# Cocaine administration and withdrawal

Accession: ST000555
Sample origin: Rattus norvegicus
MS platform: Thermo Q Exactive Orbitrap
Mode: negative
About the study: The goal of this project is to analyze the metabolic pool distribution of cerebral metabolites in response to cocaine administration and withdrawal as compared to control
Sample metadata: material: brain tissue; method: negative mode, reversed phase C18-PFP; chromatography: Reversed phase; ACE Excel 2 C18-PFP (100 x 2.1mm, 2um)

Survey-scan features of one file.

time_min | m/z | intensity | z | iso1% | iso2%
3.27 | 337.1 | 1.5e5 | 1 | 20 | 4
3.27 | 409.3 | 5.7e4 | 1 | 17 | 10
3.39 | 431.3 | 4.7e4 | 1 | 25 | 13
3.46 | 895.1 | 1.1e5 | 1 | 23 | -
3.60 | 451.4 | 2.0e5 | 1 | 29 | 5
3.60 | 513.1 | 1.1e5 | 1 | 42 | 11
3.67 | 916.3 | 5.5e4 | 1 | 23 | -
3.67 | 915.5 | 4.6e4 | 1 | 45 | 28
3.68 | 915.8 | 7.9e4 | 1 | 26 | -
3.74 | 257.2 | 5.0e4 | 1 | 20 | -
3.80 | 969.3 | 1.6e5 | 1 | 38 | -
3.80 | 980.2 | 5.4e4 | 1 | 32 | 16
3.83 | 457.2 | 1.5e5 | 1 | 28 | 10
3.85 | 987.9 | 1.6e5 | 1 | 28 | -
3.86 | 988.5 | 1.2e5 | - | - | -
3.86 | 987.5 | 7.8e4 | 1 | 57 | -
3.93 | 413.3 | 4.6e4 | 1 | 20 | 10
3.95 | 980.8 | 5.4e4 | 1 | 48 | -
4.07 | 158.2 | 2.4e6 | 1 | 9 | 1
4.07 | 157.3 | 4.2e5 | - | - | -
4.07 | 355.2 | 7.3e4 | 1 | 22 | 5
4.07 | 156.2 | 5.8e4 | - | - | -
4.11 | 487.3 | 9.4e5 | 1 | 27 | 5
4.11 | 243.2 | 3.0e5 | 1 | 3 | -
4.11 | 509.3 | 1.3e5 | 1 | 31 | 10
4.11 | 975.4 | 9.7e4 | 1 | 50 | 23
4.11 | 997.5 | 6.6e4 | 1 | 70 | 25
4.12 | 444.3 | 5.0e4 | - | - | -
4.13 | 283.2 | 1.8e5 | 1 | 23 | 2
4.13 | 783.3 | 7.0e4 | - | - | -
4.18 | 393.3 | 6.5e5 | 1 | 20 | 7
4.18 | 444.3 | 1.1e5 | 1 | 33 | -
4.18 | 196.2 | 1.0e5 | 1 | 12 | -
4.18 | 415.2 | 7.0e4 | 1 | 23 | 10
4.25 | 395.3 | 1.2e5 | 1 | 17 | 9
4.40 | 285.2 | 4.7e5 | 1 | 17 | 3
4.40 | 142.2 | 5.4e4 | - | - | -
4.45 | 444.3 | 7.3e4 | 1 | 30 | -
4.45 | 471.3 | 4.9e4 | 1 | 25 | -
4.46 | 309.2 | 9.5e4 | 1 | 18 | -
